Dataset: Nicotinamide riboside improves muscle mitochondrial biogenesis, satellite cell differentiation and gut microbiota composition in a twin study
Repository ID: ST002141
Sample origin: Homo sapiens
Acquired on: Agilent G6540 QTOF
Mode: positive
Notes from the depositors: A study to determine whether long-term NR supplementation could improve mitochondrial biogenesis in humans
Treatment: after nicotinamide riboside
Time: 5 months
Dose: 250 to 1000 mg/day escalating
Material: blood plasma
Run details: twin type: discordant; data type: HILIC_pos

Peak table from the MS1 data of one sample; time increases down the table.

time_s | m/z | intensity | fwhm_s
54 | 157.170 | 4.1e2 | 7
54 | 336.217 | 1.8e3 | 3
54 | 440.339 | 1.6e3 | 2
54 | 755.356 | 1.1e3 | 5
54 | 299.140 | 7.6e2 | 8
54 | 849.629 | 7.5e2 | 4
54 | 462.320 | 6.4e2 | 9
54 | 436.309 | 5.6e2 | 4
54 | 835.662 | 5.0e2 | 7
54 | 327.227 | 4.9e2 | 4
54 | 825.683 | 4.7e2 | 4
55 | 799.666 | 2.1e3 | 6
55 | 803.607 | 1.8e3 | 5
55 | 371.326 | 1.8e3 | 4
55 | 664.457 | 1.4e3 | 19
55 | 456.332 | 1.2e3 | 3
55 | 738.357 | 7.3e2 | 5
55 | 364.141 | 6.6e2 | 9
56 | 380.337 | 2.2e3 | 39
56 | 213.124 | 2.2e3 | 3
56 | 781.617 | 2.0e3 | 4
56 | 779.604 | 1.4e3 | 7
56 | 266.223 | 1.3e3 | 6
56 | 301.119 | 1.3e3 | 11
56 | 176.071 | 1.1e3 | 4
56 | 496.171 | 7.6e2 | 5
56 | 385.353 | 5.9e2 | 10
56 | 778.585 | 5.7e2 | 4
56 | 585.475 | 5.5e2 | 17
56 | 210.075 | 5.3e2 | 3
56 | 169.132 | 4.9e2 | 7
56 | 142.096 | 4.9e2 | 10
56 | 174.055 | 4.8e2 | 3
56 | 831.633 | 4.8e2 | 6
56 | 633.255 | 4.5e2 | 5
56 | 245.197 | 4.2e2 | 7
56 | 158.082 | 4.1e2 | 3
56 | 266.105 | 4.0e2 | 6
56 | 229.144 | 2.0e3 | 2
56 | 192.139 | 1.8e3 | 10
